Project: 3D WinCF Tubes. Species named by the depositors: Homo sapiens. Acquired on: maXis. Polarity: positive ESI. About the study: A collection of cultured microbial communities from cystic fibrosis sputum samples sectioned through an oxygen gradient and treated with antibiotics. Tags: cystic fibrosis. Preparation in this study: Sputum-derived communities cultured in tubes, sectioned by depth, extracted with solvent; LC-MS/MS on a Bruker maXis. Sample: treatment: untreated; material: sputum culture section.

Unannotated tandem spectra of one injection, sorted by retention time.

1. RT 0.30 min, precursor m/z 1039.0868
  77.087|0.07
  101.058|0.18
  116.074|0.11
  117.979|0.07
  118.084|1.00
  119.089|0.08
  147.112|0.13
  174.895|0.05
  263.051|0.08
  304.126|0.07
  822.312|0.07
  922.013|0.28
  922.991|0.09
  923.603|0.07

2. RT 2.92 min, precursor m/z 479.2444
  86.093|0.14
  110.068|0.29
  111.067|0.15
  116.070|0.15
  152.051|0.16
  171.076|0.21
  173.091|0.18
  189.103|0.17
  206.094|0.17
  206.231|0.14
  235.093|0.15
  251.112|0.84
  263.099|0.15
  268.129|0.27
  269.128|0.19
  286.140|1.00
  290.125|0.23
  292.146|0.15
  308.134|0.19
  309.130|0.17
  322.681|0.16
  325.158|0.18
  383.192|0.39
  384.196|0.18
  410.237|0.18
  438.234|0.18
  439.241|0.17
  440.214|0.34

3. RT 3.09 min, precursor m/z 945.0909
  50.905|0.11
  88.016|0.12
  93.105|0.13
  138.054|0.27
  139.058|0.15
  168.067|0.27
  186.076|0.16
  186.099|0.13
  204.087|1.00
  205.092|0.19
  215.142|0.11
  337.196|0.08
  341.175|0.12
  366.146|0.24
  367.149|0.12
  384.143|0.09
  433.043|0.10
  440.171|0.08
  528.175|0.08
  569.231|0.13
  657.913|0.09
  677.286|0.09
  685.391|0.09
  697.371|0.10
  728.253|0.16
  737.412|0.11
  812.932|0.10
  840.389|0.11

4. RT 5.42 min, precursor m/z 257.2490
  82.946|0.12
  116.047|0.18
  117.072|0.10
  129.056|0.08
  130.063|0.10
  130.081|0.13
  139.071|0.09
  143.073|0.08
  144.045|0.08
  146.058|0.11
  156.816|0.09
  158.058|0.33
  159.067|1.00
  160.036|0.08
  162.054|0.23
  171.064|0.08
  172.076|0.25
  175.062|0.08
  176.066|0.08
  184.071|0.11
  184.192|0.09
  185.084|0.10
  186.089|0.30
  188.070|0.08
  195.067|0.09
  200.108|0.08
  230.256|0.08
  242.150|0.08

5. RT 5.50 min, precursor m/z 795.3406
  215.103|0.10
  271.101|0.10
  289.926|0.08
  304.806|0.09
  354.061|0.11
  398.840|0.08
  408.148|0.12
  408.694|0.12
  408.839|0.12
  409.160|1.00
  410.168|0.39
  411.170|0.15
  412.178|0.14
  421.076|0.09
  439.220|0.14
  458.976|0.08
  461.189|0.10
  477.733|0.07
  481.180|0.08
  523.893|0.11
  577.176|0.08
  607.558|0.08
  637.140|0.07
  652.569|0.09
  654.510|0.08
  675.858|0.10
  728.376|0.08
  731.227|0.11

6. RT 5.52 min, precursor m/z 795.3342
  80.944|0.19
  85.046|0.15
  120.078|0.13
  121.067|0.15
  225.165|0.14
  227.082|0.12
  258.818|0.16
  324.157|0.12
  342.318|0.13
  391.148|0.12
  403.838|0.10
  405.826|0.10
  408.300|0.11
  409.160|1.00
  410.161|0.17
  410.243|0.16
  412.824|0.14
  511.954|0.12
  529.161|0.14
  552.048|0.11
  574.781|0.14
  575.076|0.12
  598.060|0.10
  606.563|0.10
  609.249|0.11
  611.110|0.11
  668.817|0.12
  681.082|0.12

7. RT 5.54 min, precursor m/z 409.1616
  91.050|0.09
  93.070|0.09
  106.072|0.13
  108.090|0.10
  131.972|0.07
  137.130|0.06
  145.049|0.09
  159.115|0.07
  175.146|0.10
  183.063|0.10
  184.071|0.09
  184.100|0.08
  198.032|0.06
  203.179|0.07
  223.026|0.10
  224.021|0.09
  227.180|0.06
  266.262|0.10
  267.064|0.07
  274.878|0.08
  276.832|0.07
  289.111|0.07
  290.139|0.07
  319.720|0.08
  343.227|0.08
  360.237|0.08
  407.225|0.07
  409.163|1.00

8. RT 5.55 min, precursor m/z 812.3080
  162.044|0.06
  168.030|0.05
  173.077|0.05
  176.063|0.07
  184.072|0.13
  212.096|0.05
  256.810|0.05
  271.723|0.05
  340.397|0.05
  358.173|0.10
  373.956|0.05
  383.908|0.05
  409.161|0.07
  415.182|0.05
  417.880|0.05
  425.136|1.00
  426.143|0.34
  426.194|0.05
  427.138|0.19
  428.475|0.06
  430.292|0.05
  432.728|0.05
  514.819|0.06
  561.133|0.05
  588.796|0.05
  597.117|0.05
  605.541|0.06
  680.004|0.05

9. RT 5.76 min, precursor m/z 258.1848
  83.979|0.09
  92.062|0.13
  116.048|0.08
  130.062|0.08
  131.042|0.08
  136.932|0.07
  138.921|0.06
  156.080|0.10
  158.055|0.05
  158.071|0.08
  159.067|1.00
  160.074|0.10
  162.054|0.09
  168.082|0.06
  169.090|0.09
  172.075|0.25
  173.078|0.11
  184.075|0.45
  185.079|0.14
  186.091|0.14
  188.076|0.05
  198.092|0.06
  200.111|0.06
  216.136|0.05
  242.146|0.09
  247.096|0.07
  256.167|0.10
  258.182|0.26

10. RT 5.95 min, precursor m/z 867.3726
  437.195|0.06
  438.200|0.07
  453.168|1.00
  454.170|0.34
  455.171|0.13
  456.174|0.04
  605.567|0.04

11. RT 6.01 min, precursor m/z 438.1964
  108.084|0.03
  119.084|0.04
  120.085|0.03
  123.116|0.05
  128.986|0.03
  135.088|0.05
  136.086|0.03
  157.057|0.03
  169.049|0.03
  194.800|0.03
  258.847|0.04
  259.023|0.03
  259.103|0.03
  267.294|0.03
  285.178|0.05
  291.166|0.03
  303.122|0.11
  304.126|0.03
  308.042|0.03
  338.130|0.03
  343.175|0.04
  369.189|0.03
  387.997|0.04
  392.147|0.04
  393.144|0.04
  401.273|0.03
  429.805|0.04
  438.195|1.00

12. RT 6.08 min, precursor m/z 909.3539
  86.094|0.06
  162.100|0.06
  188.990|0.07
  228.771|0.06
  260.192|0.06
  273.068|0.06
  294.697|0.05
  312.334|0.07
  313.114|0.05
  407.212|0.05
  413.268|0.05
  415.214|0.07
  437.193|1.00
  438.199|0.20
  439.200|0.10
  472.174|0.05
  476.321|0.05
  489.134|0.09
  490.143|0.06
  491.131|0.18
  491.217|0.05
  492.137|0.06
  495.155|0.24
  496.164|0.10
  497.141|0.08
  499.157|0.24
  509.155|0.08
  595.195|0.05

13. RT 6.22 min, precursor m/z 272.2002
  84.077|0.07
  99.039|0.07
  130.063|0.06
  131.071|0.06
  143.071|0.08
  144.045|0.07
  146.061|0.06
  158.058|0.08
  159.067|1.00
  159.107|0.10
  160.071|0.20
  168.076|0.09
  169.083|0.06
  172.075|0.57
  173.084|0.07
  174.077|0.07
  177.051|0.06
  183.077|0.06
  184.074|0.31
  185.080|0.35
  186.089|0.18
  196.207|0.07
  198.088|0.07
  202.933|0.06
  205.079|0.06
  209.216|0.08
  270.187|0.09
  272.200|0.85

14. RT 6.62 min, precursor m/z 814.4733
  85.030|0.13
  104.101|0.15
  129.054|0.11
  139.034|0.12
  147.066|0.12
  153.126|0.13
  160.069|0.12
  184.073|1.00
  185.078|0.12
  186.080|0.12
  207.993|0.13
  216.130|0.14
  217.081|0.11
  239.088|0.12
  252.041|0.12
  257.097|0.13
  275.106|0.12
  293.123|0.33
  299.216|0.12
  335.259|0.13
  359.287|0.11
  360.284|0.11
  451.325|0.12
  472.161|0.11
  479.341|0.12
  582.388|0.13
  640.141|0.12
  673.606|0.11

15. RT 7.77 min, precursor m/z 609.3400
  95.081|0.14
  104.103|0.37
  162.052|0.11
  178.132|0.15
  184.071|0.55
  185.072|0.12
  198.150|0.10
  242.288|0.11
  275.263|0.12
  283.045|0.13
  311.253|0.13
  313.118|0.14
  326.240|0.13
  339.297|0.18
  341.301|0.10
  366.303|0.10
  376.158|0.12
  413.321|0.11
  426.404|0.15
  468.376|0.11
  469.379|0.16
  472.433|0.12
  492.311|0.12
  559.354|0.10
  590.461|0.10
  591.292|0.12
  592.477|0.15
  609.336|1.00

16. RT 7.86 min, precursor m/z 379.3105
  95.095|0.10
  121.019|0.08
  122.102|0.09
  124.069|0.08
  136.117|0.09
  136.932|0.07
  141.083|0.06
  182.088|0.08
  184.071|0.09
  196.096|0.23
  209.944|0.07
  246.992|0.04
  259.148|0.07
  264.264|0.13
  277.054|0.04
  293.205|0.04
  297.177|0.07
  299.144|0.05
  343.223|0.10
  347.294|0.04
  360.347|0.08
  377.103|0.06
  377.281|0.05
  379.311|1.00

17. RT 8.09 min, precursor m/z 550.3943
  86.093|0.07
  104.108|0.16
  112.084|0.07
  119.084|0.07
  124.997|0.16
  143.004|0.10
  153.126|0.09
  154.851|0.07
  164.151|0.08
  171.131|0.07
  181.025|0.07
  181.157|0.09
  184.073|1.00
  185.078|0.09
  219.183|0.07
  220.958|0.09
  233.033|0.07
  242.283|0.08
  258.109|0.07
  302.219|0.08
  369.334|0.08
  402.329|0.08
  407.393|0.08
  437.227|0.07
  447.167|0.08
  490.205|0.09
  533.423|0.07
  548.470|0.14

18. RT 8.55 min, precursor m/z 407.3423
  79.053|0.03
  82.063|0.03
  86.100|0.03
  95.081|0.03
  136.932|0.03
  152.095|0.03
  159.117|0.03
  174.991|0.03
  182.084|0.06
  184.072|0.09
  185.072|0.03
  191.037|0.03
  195.034|0.03
  245.118|0.03
  245.816|0.04
  264.161|0.03
  264.270|0.03
  265.008|0.04
  265.268|0.03
  266.171|0.03
  266.271|0.03
  291.298|0.03
  307.208|0.03
  369.395|0.03
  370.313|0.03
  390.397|0.03
  394.694|0.04
  407.342|1.00

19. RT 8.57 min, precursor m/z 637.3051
  103.945|0.09
  109.063|0.08
  125.030|0.10
  131.071|0.09
  141.071|0.09
  147.110|0.11
  184.075|0.16
  211.017|0.11
  241.058|0.08
  264.269|0.11
  283.119|0.17
  295.097|0.09
  295.247|0.08
  337.024|0.26
  339.296|0.16
  341.311|0.08
  393.085|0.37
  429.159|0.09
  454.435|0.10
  469.123|0.17
  505.341|0.08
  525.180|0.47
  526.181|0.18
  540.683|0.08
  581.242|1.00
  582.247|0.53
  625.445|0.08
  637.307|0.39

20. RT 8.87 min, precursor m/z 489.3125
  84.081|0.10
  100.076|0.11
  125.074|0.14
  130.058|0.09
  173.100|0.09
  184.073|0.08
  201.048|0.11
  202.050|0.07
  216.885|0.08
  225.255|0.09
  239.127|0.10
  249.165|0.08
  304.302|0.08
  307.114|0.12
  352.357|0.06
  358.180|0.07
  361.170|0.08
  363.163|0.05
  370.347|0.05
  388.314|0.10
  419.222|0.09
  447.310|0.05
  447.394|0.07
  456.318|0.08
  472.329|0.09
  486.514|0.07
  487.422|0.07
  489.313|1.00

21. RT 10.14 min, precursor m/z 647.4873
  110.019|0.06
  137.137|0.06
  152.080|0.05
  163.112|0.05
  180.152|0.06
  217.160|0.05
  217.242|0.06
  221.110|0.05
  252.266|0.07
  258.250|0.06
  262.252|0.05
  264.270|0.15
  272.221|0.05
  282.283|0.11
  335.219|0.15
  336.217|0.07
  337.236|0.06
  352.269|0.05
  362.301|0.05
  467.392|0.05
  487.300|0.05
  591.494|0.05
  644.474|0.06
  645.333|0.09
  645.474|0.06
  645.530|0.07
  645.607|0.06
  647.485|1.00

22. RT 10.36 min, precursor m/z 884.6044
  91.052|0.07
  176.102|0.06
  184.070|0.06
  242.848|0.07
  260.211|0.06
  277.215|0.06
  278.216|0.05
  283.021|0.10
  289.993|0.06
  305.981|0.14
  306.981|0.06
  319.207|0.06
  321.224|0.05
  329.157|0.06
  352.898|0.05
  415.258|0.06
  620.328|0.06
  715.492|0.06
  737.431|0.06
  740.511|0.06
  752.291|0.07
  762.527|0.05
  833.473|0.06
  839.545|0.05
  881.487|0.08
  881.655|0.10
  882.514|0.09
  884.605|1.00

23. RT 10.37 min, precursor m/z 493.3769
  87.041|0.10
  91.054|0.24
  102.067|0.09
  128.911|0.09
  147.115|0.11
  219.177|0.09
  235.192|0.09
  243.294|0.09
  253.044|0.18
  279.118|0.10
  294.322|0.09
  298.892|0.09
  309.103|0.31
  310.103|0.13
  327.119|0.10
  357.830|0.09
  365.166|0.24
  366.174|0.12
  388.351|0.13
  405.327|1.00
  406.330|0.42
  416.977|0.09
  433.324|0.82
  434.324|0.32
  441.803|0.09
  451.332|0.37
  452.330|0.18
  453.337|0.16

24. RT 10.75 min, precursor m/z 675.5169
  87.038|0.17
  145.102|0.15
  155.012|0.12
  196.138|0.18
  225.166|0.12
  228.123|0.15
  236.197|0.13
  281.256|0.13
  325.268|0.17
  333.054|0.12
  333.207|0.13
  335.216|0.13
  353.254|0.12
  375.257|0.12
  399.277|0.14
  445.764|0.12
  471.388|0.15
  495.269|0.14
  533.345|0.14
  569.556|0.14
  573.362|0.12
  591.047|0.12
  613.438|0.13
  616.514|0.16
  672.491|0.26
  673.501|0.49
  673.630|0.12
  675.522|1.00

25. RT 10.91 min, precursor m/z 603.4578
  84.081|0.16
  87.975|0.13
  93.066|0.12
  107.968|0.14
  109.100|0.15
  109.845|0.13
  133.080|0.16
  133.105|0.16
  135.122|0.14
  155.108|0.14
  162.135|0.17
  205.076|0.15
  211.211|0.19
  231.198|0.14
  281.285|0.14
  282.300|0.13
  285.240|0.13
  288.290|0.14
  296.232|0.13
  347.231|0.14
  501.345|0.15
  508.295|0.13
  519.434|0.13
  551.306|0.15
  557.510|0.24
  586.541|0.13
  601.527|0.77
  603.460|1.00

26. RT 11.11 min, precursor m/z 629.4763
  86.096|0.08
  114.063|0.08
  133.100|0.07
  144.078|0.06
  146.092|0.07
  151.108|0.07
  166.100|0.06
  175.133|0.08
  175.154|0.08
  219.121|0.07
  233.136|0.06
  244.219|0.06
  255.115|0.06
  257.250|0.07
  270.175|0.09
  279.232|0.06
  281.062|0.07
  289.137|0.06
  313.270|0.08
  316.178|0.06
  339.290|0.06
  376.250|0.06
  383.110|0.07
  559.511|0.06
  583.430|0.08
  589.215|0.08
  627.614|0.06
  629.475|1.00

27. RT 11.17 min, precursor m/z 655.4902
  132.084|0.11
  135.124|0.10
  140.067|0.11
  150.132|0.11
  207.177|0.11
  241.222|0.10
  252.158|0.09
  259.167|0.09
  277.216|0.10
  308.293|0.10
  309.302|0.16
  311.267|0.12
  317.206|0.11
  341.307|0.12
  353.324|0.09
  387.285|0.12
  457.344|0.09
  479.393|0.10
  505.421|0.11
  525.459|0.10
  573.399|0.12
  577.348|0.11
  599.757|0.11
  617.080|0.09
  652.619|0.18
  653.406|0.10
  653.584|0.09
  655.491|1.00

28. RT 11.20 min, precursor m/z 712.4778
  151.109|0.22
  164.010|0.19
  193.189|0.18
  203.142|0.22
  221.152|0.26
  221.180|0.19
  224.170|0.19
  280.253|0.17
  339.294|0.18
  363.171|0.28
  404.209|0.17
  419.235|0.54
  423.003|0.17
  426.338|0.16
  475.298|0.18
  476.304|0.22
  497.279|0.16
  522.447|0.17
  531.335|0.22
  571.470|0.18
  571.549|0.17
  572.469|0.44
  575.500|1.00
  641.514|0.18
  642.516|0.36
  643.525|0.17
  671.446|0.16
  710.626|0.27

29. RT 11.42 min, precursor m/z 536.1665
  149.045|0.28
  151.055|0.07
  167.056|0.12
  176.082|0.07
  237.191|0.07
  240.099|0.07
  262.257|0.09
  263.258|0.07
  264.271|0.13
  265.011|0.13
  281.050|0.19
  281.293|0.14
  282.279|0.47
  283.051|0.10
  283.284|0.12
  285.919|0.07
  299.062|1.00
  299.307|0.13
  300.063|0.21
  301.058|0.15
  341.013|0.11
  344.975|0.24
  345.983|0.10
  346.976|0.07
  359.028|0.14
  360.024|0.07
  415.044|0.19
  519.511|0.07

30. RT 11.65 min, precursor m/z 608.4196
  95.083|0.13
  145.085|0.15
  147.050|0.13
  169.161|0.16
  170.160|0.15
  172.116|0.18
  177.117|0.11
  183.137|0.11
  229.114|0.17
  252.970|0.12
  282.312|0.15
  283.262|0.17
  313.276|0.14
  313.906|0.13
  314.294|0.12
  321.239|0.12
  360.784|0.12
  417.266|0.12
  470.361|0.12
  514.327|0.13
  555.238|0.13
  563.538|0.14
  565.581|0.17
  605.470|0.14
  605.594|0.16
  605.695|0.12
  606.469|0.15
  608.425|1.00

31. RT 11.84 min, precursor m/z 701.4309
  111.038|0.09
  124.999|0.07
  129.124|0.07
  158.962|0.07
  167.070|0.07
  184.072|0.84
  184.106|0.08
  185.074|0.08
  292.297|0.07
  308.297|0.07
  335.222|0.14
  336.216|0.08
  337.270|0.07
  355.079|0.08
  405.242|0.07
  455.368|0.07
  460.298|0.08
  494.434|0.07
  512.267|0.07
  552.464|0.08
  564.505|0.09
  568.323|0.14
  624.393|0.14
  626.519|0.09
  645.369|1.00
  646.373|0.42
  647.370|0.18
  698.592|0.08

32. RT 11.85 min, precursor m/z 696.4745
  87.041|0.08
  149.099|0.11
  153.087|0.09
  155.006|0.08
  233.173|0.10
  241.194|0.09
  245.178|0.08
  355.019|0.11
  369.351|0.18
  370.356|0.14
  391.211|0.08
  440.379|0.09
  523.447|0.12
  525.195|0.09
  567.325|0.26
  568.336|0.11
  623.386|1.00
  623.463|0.11
  624.390|0.46
  625.391|0.09
  628.800|0.09
  641.490|0.09
  645.372|0.21
  659.692|0.08
  679.473|0.12
  680.537|0.10
  693.572|0.12
  694.633|0.27

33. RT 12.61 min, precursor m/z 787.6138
  62.911|0.07
  86.098|0.10
  87.038|0.07
  120.968|0.12
  121.100|0.08
  125.074|0.08
  139.074|0.08
  184.073|1.00
  186.081|0.07
  195.001|0.12
  206.111|0.08
  227.127|0.11
  241.244|0.08
  354.309|0.07
  442.803|0.07
  483.370|0.11
  510.396|0.07
  527.559|0.07
  560.507|0.24
  579.539|0.09
  594.494|0.07
  603.527|0.10
  725.503|0.07
  783.560|0.10
  783.578|0.14
  785.536|0.11
  785.597|0.10
  787.614|0.17

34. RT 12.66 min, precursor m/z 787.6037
  86.094|0.05
  88.048|0.06
  99.082|0.06
  124.083|0.05
  125.099|0.05
  146.172|0.05
  146.991|0.06
  170.119|0.05
  184.072|1.00
  185.076|0.09
  186.078|0.05
  195.003|0.05
  227.131|0.06
  249.106|0.05
  260.157|0.05
  261.174|0.08
  469.263|0.05
  491.694|0.05
  506.357|0.05
  560.501|0.09
  577.518|0.07
  578.525|0.06
  589.390|0.05
  602.531|0.05
  649.520|0.08
  671.566|0.05
  784.674|0.05
  787.610|0.33

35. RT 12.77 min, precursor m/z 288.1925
  86.022|0.11
  118.064|0.15
  146.063|0.11
  147.063|0.38
  160.084|0.12
  167.013|0.08
  170.055|0.10
  172.075|0.12
  174.050|0.24
  175.062|1.00
  176.067|0.25
  186.055|0.34
  186.100|0.12
  187.056|0.10
  188.067|0.08
  189.071|0.10
  200.068|0.10
  202.086|0.07
  212.103|0.08
  226.137|0.12
  246.201|0.12
  258.136|0.05
  261.166|0.12
  286.178|0.21
  288.192|0.63

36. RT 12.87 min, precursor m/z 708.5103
  120.962|0.06
  131.076|0.06
  184.072|0.09
  204.987|0.06
  301.755|0.06
  364.288|0.05
  379.441|0.05
  439.204|0.13
  443.122|0.05
  495.267|0.43
  496.266|0.28
  497.278|0.06
  524.501|0.05
  551.326|0.93
  552.331|0.40
  553.330|0.10
  599.011|0.05
  607.390|1.00
  607.507|0.05
  608.393|0.54
  609.398|0.26
  663.452|0.89
  664.454|0.64
  665.458|0.10
  665.510|0.05
  666.479|0.08
  706.458|0.07
  708.504|0.12
